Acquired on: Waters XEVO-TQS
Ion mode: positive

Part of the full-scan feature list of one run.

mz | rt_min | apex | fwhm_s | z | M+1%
282.755 | 1.68 | 7.2e6 | 10 | - | -
128.238 | 1.68 | 6.6e6 | 29 | - | -
128.110 | 1.68 | 6.2e6 | 18 | - | -
150.972 | 1.68 | 3.6e6 | 12 | - | -
150.844 | 1.68 | 2.9e6 | 20 | - | -
138.740 | 1.68 | 2.9e6 | 18 | - | -
179.148 | 1.68 | 2.5e6 | 27 | - | -
150.780 | 1.68 | 2.3e6 | 18 | - | -
82.897 | 1.68 | 2.3e6 | 22 | - | -
195.221 | 1.72 | 1.3e7 | 8 | - | -
195.093 | 1.72 | 9.3e6 | 12 | - | -
195.029 | 1.72 | 8.4e6 | 12 | - | -
194.901 | 1.72 | 8.3e6 | 12 | - | -
194.965 | 1.72 | 8.3e6 | 16 | - | -
128.302 | 1.72 | 7.7e6 | 35 | - | -
194.837 | 1.72 | 7.3e6 | 10 | - | -
194.773 | 1.72 | 7.2e6 | 14 | - | -
195.157 | 1.72 | 6.6e6 | 14 | - | -
195.285 | 1.72 | 6.5e6 | 18 | - | -
194.709 | 1.72 | 6.4e6 | 16 | - | -
195.349 | 1.72 | 6.4e6 | 20 | - | -
112.932 | 1.72 | 6.2e6 | 47 | - | -
195.413 | 1.72 | 6.0e6 | 8 | - | -
194.581 | 1.72 | 5.9e6 | 18 | - | -
194.645 | 1.72 | 5.1e6 | 16 | - | -
128.430 | 1.72 | 5.1e6 | 61 | - | -
87.380 | 1.72 | 5.0e6 | 35 | - | -
112.676 | 1.72 | 4.7e6 | 63 | - | -
101.149 | 1.72 | 4.6e6 | 98 | - | -
112.164 | 1.72 | 4.4e6 | 33 | - | -
112.356 | 1.72 | 3.6e6 | 14 | - | -
327.896 | 1.72 | 3.5e6 | 31 | - | -
97.691 | 1.72 | 3.1e6 | 27 | - | -
330.073 | 1.72 | 2.4e6 | 14 | - | -
131.120 | 1.75 | 3.6e7 | 18 | - | -
131.248 | 1.75 | 3.5e7 | 16 | - | -
130.992 | 1.75 | 3.1e7 | 33 | - | -
131.376 | 1.75 | 2.5e7 | 22 | - | -
131.312 | 1.75 | 2.4e7 | 18 | - | -
131.440 | 1.75 | 1.4e7 | 18 | - | -
131.504 | 1.75 | 7.1e6 | 22 | - | -
149.819 | 1.75 | 6.2e6 | 37 | - | -
328.152 | 1.75 | 4.6e6 | 18 | - | -
328.088 | 1.75 | 4.4e6 | 27 | - | -
327.960 | 1.75 | 3.9e6 | 18 | - | -
328.280 | 1.75 | 3.9e6 | 18 | - | -
328.216 | 1.75 | 3.8e6 | 18 | - | -
142.006 | 1.75 | 3.5e6 | 51 | - | -
152.957 | 1.75 | 3.4e6 | 31 | - | -
140.918 | 1.75 | 3.3e6 | 20 | - | -
154.110 | 1.75 | 2.8e6 | 16 | - | -
133.041 | 1.75 | 2.8e6 | 16 | - | -
117.671 | 1.75 | 2.4e6 | 16 | - | -
114.405 | 1.75 | 2.4e6 | 22 | - | -
141.878 | 1.78 | 3.8e6 | 65 | - | -
111.460 | 1.78 | 3.4e6 | 20 | - | -
101.341 | 1.78 | 3.4e6 | 57 | - | -
118.312 | 1.78 | 3.3e6 | 33 | - | -
170.631 | 1.78 | 3.3e6 | 16 | - | -
97.755 | 1.78 | 3.2e6 | 45 | - | -
122.090 | 1.78 | 3.0e6 | 12 | - | -
142.775 | 1.78 | 2.4e6 | 20 | - | -
344.031 | 1.82 | 1.7e7 | 6 | - | -
327.448 | 1.82 | 1.1e7 | 10 | - | -
327.576 | 1.82 | 1.0e7 | 12 | - | -
128.046 | 1.82 | 6.3e6 | 61 | - | -
127.854 | 1.82 | 6.1e6 | 29 | - | -
327.704 | 1.82 | 6.0e6 | 12 | - | -
127.982 | 1.82 | 6.0e6 | 57 | - | -
327.640 | 1.82 | 5.0e6 | 14 | - | -
122.218 | 1.82 | 4.6e6 | 39 | - | -
327.768 | 1.82 | 4.1e6 | 12 | - | -
152.637 | 1.82 | 3.7e6 | 31 | - | -
328.024 | 1.82 | 3.5e6 | 41 | - | -
85.331 | 1.82 | 3.5e6 | 20 | - | -
152.829 | 1.82 | 3.5e6 | 22 | - | -
328.344 | 1.82 | 3.2e6 | 16 | - | -
121.962 | 1.82 | 2.8e6 | 16 | - | -
68.616 | 1.82 | 2.8e6 | 37 | - | -
235.499 | 1.82 | 2.6e6 | 53 | - | -
146.169 | 1.82 | 2.5e6 | 14 | - | -
131.056 | 1.85 | 3.0e7 | 35 | - | -
131.184 | 1.85 | 2.5e7 | 20 | - | -
84.690 | 1.85 | 4.6e6 | 53 | - | -
153.085 | 1.85 | 4.3e6 | 31 | - | -
124.011 | 1.85 | 3.5e6 | 18 | - | -
98.075 | 1.85 | 3.5e6 | 65 | - | -
154.878 | 1.85 | 3.4e6 | 18 | - | -
152.893 | 1.85 | 3.4e6 | 33 | - | -
168.710 | 1.85 | 2.8e6 | 12 | - | -
169.222 | 1.89 | 3.6e6 | 16 | - | -
123.947 | 1.89 | 2.9e6 | 18 | - | -
169.030 | 1.89 | 2.5e6 | 18 | - | -
129.263 | 1.89 | 2.5e6 | 31 | - | -
133.681 | 1.89 | 2.3e6 | 12 | - | -
128.622 | 1.89 | 2.2e6 | 10 | - | -
130.928 | 1.92 | 2.5e7 | 33 | - | -
130.800 | 1.92 | 2.4e7 | 35 | - | -
110.691 | 1.92 | 9.9e6 | 27 | - | -
128.366 | 1.92 | 6.3e6 | 61 | - | -
252.019 | 1.92 | 3.6e6 | 16 | - | -
140.085 | 1.92 | 3.0e6 | 14 | - | -
171.464 | 1.92 | 3.0e6 | 45 | - | -
141.750 | 1.92 | 2.8e6 | 14 | - | -
220.707 | 1.92 | 2.8e6 | 18 | - | -
146.041 | 1.92 | 2.7e6 | 20 | - | -
84.754 | 1.95 | 4.7e6 | 57 | - | -
127.662 | 1.95 | 4.5e6 | 37 | - | -
88.149 | 1.95 | 4.5e6 | 20 | - | -
84.626 | 1.95 | 4.4e6 | 57 | - | -
160.577 | 1.95 | 4.3e6 | 12 | - | -
222.820 | 1.95 | 3.6e6 | 29 | - | -
220.835 | 1.95 | 3.3e6 | 73 | - | -
192.083 | 1.99 | 8.1e7 | 6 | - | -
174.025 | 1.99 | 1.0e7 | 14 | - | -
174.089 | 1.99 | 1.0e7 | 6 | - | -
174.281 | 1.99 | 9.4e6 | 14 | - | -
174.217 | 1.99 | 9.0e6 | 12 | - | -
130.095 | 1.99 | 4.8e6 | 94 | - | -
88.085 | 1.99 | 3.8e6 | 31 | - | -
97.307 | 1.99 | 2.9e6 | 16 | - | -
145.913 | 1.99 | 2.7e6 | 57 | - | -
112.100 | 2.02 | 6.4e6 | 18 | - | -
113.189 | 2.02 | 5.6e6 | 20 | - | -
125.612 | 2.02 | 5.3e6 | 35 | - | -
194.453 | 2.02 | 3.3e6 | 37 | - | -
234.090 | 2.02 | 3.0e6 | 18 | - | -
69.320 | 2.02 | 2.8e6 | 31 | - | -
109.090 | 2.02 | 2.8e6 | 18 | - | -
233.834 | 2.02 | 2.8e6 | 114 | - | -
169.158 | 2.02 | 2.7e6 | 22 | - | -
137.075 | 2.02 | 2.3e6 | 20 | - | -
194.389 | 2.06 | 4.0e6 | 53 | - | -
97.883 | 2.06 | 3.9e6 | 22 | - | -
235.627 | 2.06 | 3.8e6 | 57 | - | -
96.730 | 2.06 | 3.7e6 | 37 | - | -
223.589 | 2.06 | 3.2e6 | 10 | - | -
138.933 | 2.06 | 3.0e6 | 14 | - | -
177.547 | 2.06 | 3.0e6 | 20 | - | -
98.267 | 2.06 | 2.7e6 | 35 | - | -
102.174 | 2.06 | 2.2e6 | 10 | - | -
125.676 | 2.09 | 5.8e6 | 22 | - | -
145.785 | 2.09 | 3.0e6 | 55 | - | -
109.026 | 2.09 | 3.0e6 | 33 | - | -
150.972 | 2.09 | 2.3e6 | 10 | - | -
128.686 | 2.12 | 5.5e6 | 41 | - | -
97.050 | 2.12 | 4.2e6 | 29 | - | -
96.986 | 2.12 | 4.2e6 | 29 | - | -
97.242 | 2.12 | 4.2e6 | 20 | - | -
235.563 | 2.12 | 3.7e6 | 114 | - | -
233.578 | 2.12 | 3.6e6 | 47 | - | -
97.178 | 2.12 | 3.4e6 | 29 | - | -
113.381 | 2.12 | 3.4e6 | 20 | - | -
142.199 | 2.12 | 3.3e6 | 20 | - | -
224.485 | 2.12 | 3.2e6 | 24 | - | -
150.844 | 2.12 | 3.2e6 | 16 | - | -
220.643 | 2.12 | 3.1e6 | 18 | - | -
134.194 | 2.12 | 2.6e6 | 27 | - | -
296.073 | 2.12 | 2.5e6 | 12 | - | -
87.060 | 2.16 | 5.3e6 | 35 | - | -
86.868 | 2.16 | 5.0e6 | 37 | - | -
193.684 | 2.16 | 3.7e6 | 80 | - | -
100.829 | 2.16 | 3.5e6 | 47 | - | -
293.000 | 2.16 | 3.1e6 | 77 | - | -
150.652 | 2.16 | 2.7e6 | 39 | - | -
148.794 | 2.19 | 7.8e6 | 16 | - | -
148.666 | 2.19 | 6.9e6 | 12 | - | -
148.987 | 2.19 | 6.1e6 | 12 | - | -
149.243 | 2.19 | 5.6e6 | 16 | - | -
149.307 | 2.19 | 5.2e6 | 14 | - | -
148.538 | 2.19 | 4.6e6 | 12 | - | -
97.947 | 2.19 | 4.4e6 | 59 | - | -
88.277 | 2.19 | 3.0e6 | 65 | - | -
179.020 | 2.19 | 2.8e6 | 16 | - | -
122.090 | 2.19 | 2.4e6 | 18 | - | -
148.730 | 2.23 | 8.5e6 | 10 | - | -
149.179 | 2.23 | 7.9e6 | 12 | - | -
148.859 | 2.23 | 7.7e6 | 12 | - | -
148.602 | 2.23 | 7.3e6 | 14 | - | -
149.115 | 2.23 | 7.1e6 | 10 | - | -
149.051 | 2.23 | 6.9e6 | 14 | - | -
148.923 | 2.23 | 6.1e6 | 14 | - | -
122.026 | 2.23 | 4.0e6 | 37 | - | -
220.771 | 2.23 | 3.5e6 | 80 | - | -
117.864 | 2.23 | 3.0e6 | 37 | - | -
222.692 | 2.23 | 3.0e6 | 29 | - | -
181.902 | 2.23 | 3.0e6 | 18 | - | -
223.204 | 2.23 | 2.8e6 | 82 | - | -
223.140 | 2.23 | 2.8e6 | 33 | - | -
121.770 | 2.23 | 2.2e6 | 27 | - | -
192.019 | 2.26 | 1.5e7 | 6 | - | -
192.212 | 2.26 | 1.3e7 | 10 | - | -
191.763 | 2.26 | 1.3e7 | 8 | - | -
191.891 | 2.26 | 1.2e7 | 8 | - | -
191.955 | 2.26 | 1.2e7 | 6 | - | -
192.340 | 2.26 | 1.1e7 | 8 | - | -
192.148 | 2.26 | 1.1e7 | 6 | - | -
192.083 | 2.26 | 1.1e7 | 8 | - | -
191.827 | 2.26 | 1.0e7 | 12 | - | -
145.465 | 2.26 | 3.8e6 | 84 | - | -
151.100 | 2.26 | 3.8e6 | 41 | - | -
234.154 | 2.26 | 3.2e6 | 45 | - | -
194.901 | 2.26 | 2.8e6 | 63 | - | -
199.127 | 2.26 | 2.6e6 | 24 | - | -
178.636 | 2.26 | 2.1e6 | 16 | - | -
217.185 | 2.29 | 6.9e6 | 12 | - | -
216.865 | 2.29 | 6.4e6 | 8 | - | -
216.673 | 2.29 | 6.2e6 | 14 | - | -
239.085 | 2.29 | 3.5e6 | 37 | - | -
221.732 | 2.29 | 3.2e6 | 106 | - | -
238.829 | 2.29 | 3.1e6 | 14 | - | -
239.277 | 2.29 | 3.0e6 | 14 | - | -
234.026 | 2.29 | 2.9e6 | 55 | - | -
453.260 | 2.33 | 7.8e7 | 12 | - | -
453.196 | 2.33 | 7.5e7 | 12 | - | -
453.132 | 2.33 | 7.4e7 | 12 | - | -
453.068 | 2.33 | 6.2e7 | 12 | - | -
217.249 | 2.33 | 9.2e6 | 14 | - | -
217.057 | 2.33 | 9.2e6 | 8 | - | -
217.121 | 2.33 | 9.1e6 | 8 | - | -
216.929 | 2.33 | 8.8e6 | 10 | - | -
217.313 | 2.33 | 8.8e6 | 10 | - | -
216.801 | 2.33 | 8.0e6 | 8 | - | -
216.993 | 2.33 | 7.0e6 | 10 | - | -
217.377 | 2.33 | 5.1e6 | 8 | - | -
221.860 | 2.33 | 4.9e6 | 80 | - | -
216.737 | 2.33 | 4.7e6 | 18 | - | -
236.267 | 2.33 | 4.2e6 | 80 | - | -
220.899 | 2.33 | 4.0e6 | 122 | - | -
222.436 | 2.33 | 3.6e6 | 190 | - | -
233.962 | 2.33 | 3.2e6 | 39 | - | -
239.213 | 2.33 | 2.3e6 | 22 | - | -
236.203 | 2.36 | 3.8e6 | 82 | - | -
151.228 | 2.36 | 3.8e6 | 27 | - | -
233.770 | 2.36 | 2.7e6 | 57 | - | -
194.261 | 2.40 | 4.9e6 | 37 | - | -
252.212 | 2.40 | 3.6e6 | 16 | - | -
87.636 | 2.40 | 3.3e6 | 31 | - | -
280.450 | 2.40 | 3.1e6 | 108 | - | -
234.090 | 2.40 | 2.6e6 | 16 | - | -
233.514 | 2.40 | 2.0e6 | 16 | - | -
296.009 | 2.40 | 1.9e6 | 33 | - | -
278.465 | 2.40 | 1.7e6 | 14 | - | -
150.203 | 2.43 | 5.3e6 | 104 | - | -
150.331 | 2.43 | 4.5e6 | 114 | - | -
146.361 | 2.43 | 3.2e6 | 35 | - | -
182.094 | 2.43 | 2.8e6 | 41 | - | -
221.604 | 2.43 | 2.4e6 | 33 | - | -
182.222 | 2.43 | 2.4e6 | 20 | - | -
129.903 | 2.46 | 6.0e6 | 10 | - | -
130.223 | 2.46 | 5.5e6 | 8 | - | -
130.031 | 2.46 | 4.6e6 | 18 | - | -
129.967 | 2.46 | 4.6e6 | 18 | - | -
129.775 | 2.46 | 4.4e6 | 10 | - | -
129.839 | 2.46 | 3.9e6 | 16 | - | -
160.770 | 2.46 | 3.7e6 | 57 | - | -
293.192 | 2.46 | 3.6e6 | 92 | - | -
293.064 | 2.46 | 3.3e6 | 16 | - | -
177.163 | 2.46 | 2.2e6 | 16 | - | -
127.662 | 2.50 | 5.0e6 | 18 | - | -
85.203 | 2.50 | 4.5e6 | 24 | - | -
130.287 | 2.50 | 3.2e6 | 31 | - | -
161.346 | 2.50 | 2.9e6 | 49 | - | -
234.859 | 2.50 | 2.8e6 | 20 | - | -
129.647 | 2.50 | 2.7e6 | 8 | - | -
121.706 | 2.50 | 2.4e6 | 16 | - | -
130.992 | 2.53 | 2.0e7 | 14 | - | -
130.928 | 2.53 | 1.9e7 | 14 | - | -
131.120 | 2.53 | 1.9e7 | 18 | - | -
130.800 | 2.53 | 1.7e7 | 18 | - | -
131.056 | 2.53 | 1.6e7 | 18 | - | -
130.864 | 2.53 | 1.6e7 | 18 | - | -
130.543 | 2.53 | 9.0e6 | 18 | - | -
130.479 | 2.53 | 4.5e6 | 18 | - | -
162.755 | 2.53 | 3.5e6 | 12 | - | -
194.645 | 2.53 | 2.7e6 | 24 | - | -
234.987 | 2.53 | 2.6e6 | 14 | - | -
252.147 | 2.53 | 2.1e6 | 18 | - | -
178.956 | 2.53 | 2.1e6 | 43 | - | -
113.253 | 2.57 | 6.8e6 | 37 | - | -
113.125 | 2.57 | 6.7e6 | 37 | - | -
112.164 | 2.57 | 6.4e6 | 53 | - | -
112.997 | 2.57 | 5.7e6 | 45 | - | -
112.932 | 2.57 | 5.4e6 | 47 | - | -
162.819 | 2.57 | 4.1e6 | 14 | - | -
235.435 | 2.57 | 3.1e6 | 33 | - | -
163.203 | 2.57 | 3.0e6 | 10 | - | -
133.681 | 2.57 | 3.0e6 | 77 | - | -
145.721 | 2.57 | 2.7e6 | 29 | - | -
199.319 | 2.57 | 2.6e6 | 63 | - | -
113.573 | 2.57 | 2.5e6 | 16 | - | -
179.212 | 2.57 | 2.3e6 | 16 | - | -
295.753 | 2.57 | 2.0e6 | 20 | - | -
222.244 | 2.60 | 4.4e6 | 86 | - | -
87.252 | 2.60 | 3.8e6 | 24 | - | -
87.316 | 2.60 | 3.7e6 | 24 | - | -
217.057 | 2.60 | 3.3e6 | 10 | - | -
134.066 | 2.60 | 2.7e6 | 80 | - | -
117.607 | 2.60 | 2.7e6 | 41 | - | -
194.709 | 2.60 | 2.7e6 | 27 | - | -
222.756 | 2.60 | 2.6e6 | 22 | - | -
69.320 | 2.60 | 2.5e6 | 33 | - | -
87.380 | 2.60 | 2.4e6 | 12 | - | -
179.020 | 2.60 | 2.1e6 | 27 | - | -
131.248 | 2.63 | 1.9e7 | 18 | - | -
131.440 | 2.63 | 6.6e6 | 24 | - | -
112.740 | 2.63 | 4.1e6 | 69 | - | -
233.706 | 2.63 | 3.6e6 | 51 | - | -
128.622 | 2.63 | 3.0e6 | 35 | - | -
233.642 | 2.63 | 2.7e6 | 65 | - | -
131.312 | 2.67 | 1.6e7 | 29 | - | -
127.790 | 2.67 | 7.7e6 | 14 | - | -
127.982 | 2.67 | 7.7e6 | 39 | - | -
128.110 | 2.67 | 6.8e6 | 14 | - | -
195.029 | 2.67 | 3.5e6 | 80 | - | -
112.420 | 2.67 | 3.1e6 | 16 | - | -
139.957 | 2.67 | 2.7e6 | 22 | - | -
122.218 | 2.67 | 2.7e6 | 31 | - | -
223.012 | 2.70 | 3.4e6 | 114 | - | -
56.063 | 2.70 | 2.8e6 | 20 | - | -
126.381 | 2.70 | 2.7e6 | 16 | - | -
160.577 | 2.70 | 2.7e6 | 73 | - | -
69.832 | 2.70 | 2.1e6 | 12 | - | -
98.139 | 2.74 | 2.5e6 | 20 | - | -
150.395 | 2.74 | 2.4e6 | 16 | - | -
251.955 | 2.74 | 2.3e6 | 16 | - | -
157.824 | 2.74 | 2.1e6 | 18 | - | -
131.504 | 2.77 | 3.5e6 | 22 | - | -
221.219 | 2.77 | 3.4e6 | 27 | - | -
222.820 | 2.77 | 2.9e6 | 31 | - | -
220.515 | 2.77 | 2.3e6 | 20 | - | -
179.084 | 2.77 | 2.3e6 | 20 | - | -
126.189 | 2.80 | 4.9e6 | 18 | - | -
126.125 | 2.80 | 4.4e6 | 18 | - | -
125.869 | 2.80 | 4.1e6 | 14 | - | -
292.872 | 2.80 | 3.1e6 | 31 | - | -
101.277 | 2.80 | 3.0e6 | 51 | - | -
125.805 | 2.80 | 3.0e6 | 16 | - | -
121.898 | 2.80 | 2.8e6 | 24 | - | -
177.291 | 2.80 | 2.6e6 | 22 | - | -
112.228 | 2.84 | 7.8e6 | 35 | - | -
111.908 | 2.84 | 7.5e6 | 29 | - | -
111.972 | 2.84 | 7.4e6 | 31 | - | -
111.716 | 2.84 | 7.3e6 | 22 | - | -
112.036 | 2.84 | 7.2e6 | 71 | - | -
112.356 | 2.84 | 7.1e6 | 27 | - | -
112.100 | 2.84 | 6.6e6 | 27 | - | -
138.869 | 2.84 | 4.1e6 | 27 | - | -
223.653 | 2.84 | 3.8e6 | 102 | - | -
125.676 | 2.84 | 3.5e6 | 12 | - | -
170.631 | 2.84 | 3.4e6 | 33 | - | -
238.893 | 2.84 | 3.2e6 | 22 | - | -
195.157 | 2.84 | 3.1e6 | 39 | - | -
138.933 | 2.84 | 2.9e6 | 27 | - | -
233.898 | 2.84 | 2.8e6 | 43 | - | -
146.361 | 2.84 | 2.6e6 | 12 | - | -
97.691 | 2.84 | 2.6e6 | 18 | - | -
140.085 | 2.84 | 2.6e6 | 14 | - | -
139.061 | 2.84 | 2.6e6 | 22 | - | -
176.715 | 2.84 | 2.1e6 | 24 | - | -
111.011 | 2.87 | 1.4e7 | 12 | - | -
111.203 | 2.87 | 1.3e7 | 16 | - | -
111.331 | 2.87 | 1.3e7 | 12 | - | -
111.267 | 2.87 | 1.2e7 | 14 | - | -
111.139 | 2.87 | 1.1e7 | 16 | - | -
111.075 | 2.87 | 1.1e7 | 16 | - | -
110.947 | 2.87 | 1.1e7 | 16 | - | -
110.755 | 2.87 | 9.5e6 | 22 | - | -
110.883 | 2.87 | 8.8e6 | 22 | - | -
110.691 | 2.87 | 8.7e6 | 16 | - | -
110.819 | 2.87 | 8.6e6 | 18 | - | -
110.627 | 2.87 | 6.8e6 | 22 | - | -
111.588 | 2.87 | 3.6e6 | 27 | - | -
134.130 | 2.87 | 3.5e6 | 16 | - | -
111.524 | 2.87 | 3.5e6 | 10 | - | -
176.779 | 2.87 | 2.7e6 | 24 | - | -
117.671 | 2.87 | 2.5e6 | 35 | - | -
239.021 | 2.87 | 2.5e6 | 12 | - | -
110.243 | 2.87 | 2.3e6 | 12 | - | -
55.935 | 2.87 | 2.3e6 | 18 | - | -
238.829 | 2.87 | 1.9e6 | 18 | - | -
111.396 | 2.91 | 8.8e6 | 18 | - | -
111.844 | 2.91 | 7.2e6 | 16 | - | -
111.652 | 2.91 | 4.7e6 | 27 | - | -
110.563 | 2.91 | 4.6e6 | 29 | - | -
194.645 | 2.91 | 3.8e6 | 49 | - | -
130.031 | 2.91 | 3.1e6 | 20 | - | -
84.626 | 2.91 | 2.6e6 | 12 | - | -
292.680 | 2.91 | 2.3e6 | 14 | - | -
128.110 | 2.94 | 5.3e6 | 20 | - | -
121.962 | 2.94 | 4.8e6 | 63 | - | -
122.154 | 2.94 | 3.2e6 | 69 | - | -
129.903 | 2.94 | 2.9e6 | 22 | - | -
128.558 | 2.94 | 2.9e6 | 75 | - | -
155.134 | 2.94 | 2.9e6 | 18 | - | -
121.770 | 2.94 | 2.8e6 | 16 | - | -
157.888 | 2.94 | 2.0e6 | 12 | - | -
121.834 | 2.94 | 2.0e6 | 24 | - | -
123.819 | 2.94 | 2.0e6 | 16 | - | -
239.277 | 2.94 | 2.0e6 | 24 | - | -
